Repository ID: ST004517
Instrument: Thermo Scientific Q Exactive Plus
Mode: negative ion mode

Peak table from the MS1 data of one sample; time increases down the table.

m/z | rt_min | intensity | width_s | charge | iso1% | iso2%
271.192 | 12.73 | 1.4e5 | 3 | - | - | -
365.198 | 12.73 | 1.4e5 | 3 | - | - | -
785.197 | 12.73 | 9.9e4 | 4 | - | - | -
498.215 | 12.74 | 9.0e5 | 4 | 1 | 28 | -
345.212 | 12.74 | 6.1e5 | 4 | 1 | 21 | -
146.939 | 12.74 | 5.6e5 | 42 | - | - | -
398.256 | 12.74 | 3.7e5 | 3 | - | - | -
511.097 | 12.74 | 3.1e5 | 5 | - | - | -
376.235 | 12.74 | 2.0e5 | 2 | - | - | -
497.105 | 12.74 | 1.6e5 | 3 | - | - | -
537.345 | 12.74 | 1.5e5 | 14 | 1 | 32 | -
129.976 | 12.74 | 1.4e5 | 37 | - | - | -
479.375 | 12.74 | 1.3e5 | 4 | 1 | 36 | -
430.228 | 12.74 | 1.2e5 | 3 | - | - | -
381.227 | 12.74 | 1.1e5 | 4 | - | - | -
528.088 | 12.74 | 1.0e5 | 5 | - | - | -
554.126 | 12.74 | 9.4e4 | 3 | - | - | -
101.981 | 12.75 | 8.7e5 | 27 | - | - | -
617.278 | 12.75 | 3.7e5 | 4 | 1 | 34 | -
963.533 | 12.75 | 2.8e5 | 3 | 1 | 58 | 27
293.177 | 12.75 | 2.2e5 | 4 | 1 | 17 | -
480.215 | 12.75 | 1.6e5 | 3 | - | - | -
285.208 | 12.75 | 1.4e5 | 5 | - | - | -
570.098 | 12.75 | 1.4e5 | 5 | - | - | -
345.033 | 12.75 | 1.0e5 | 2 | - | - | -
421.261 | 12.75 | 8.5e4 | 10 | 1 | 25 | 68
489.132 | 12.77 | 7.1e5 | 3 | 1 | 19 | -
545.122 | 12.77 | 6.6e5 | 3 | 1 | 20 | 8
528.143 | 12.77 | 2.4e5 | 3 | - | - | -
495.280 | 12.77 | 2.0e5 | 6 | 1 | 31 | -
481.355 | 12.77 | 2.0e5 | 4 | 1 | 43 | -
224.094 | 12.77 | 1.9e5 | 3 | - | - | -
271.138 | 12.77 | 1.4e5 | 2 | - | - | -
552.292 | 12.77 | 1.3e5 | 4 | 1 | 29 | -
401.340 | 12.77 | 1.0e5 | 3 | - | - | -
527.343 | 12.77 | 9.4e4 | 4 | - | - | -
656.289 | 12.77 | 8.3e4 | 3 | - | - | -
360.259 | 12.77 | 2.1e5 | 3 | - | - | -
446.239 | 12.77 | 1.9e5 | 4 | 1 | 29 | -
829.225 | 12.77 | 1.8e5 | 4 | 1 | 41 | 14
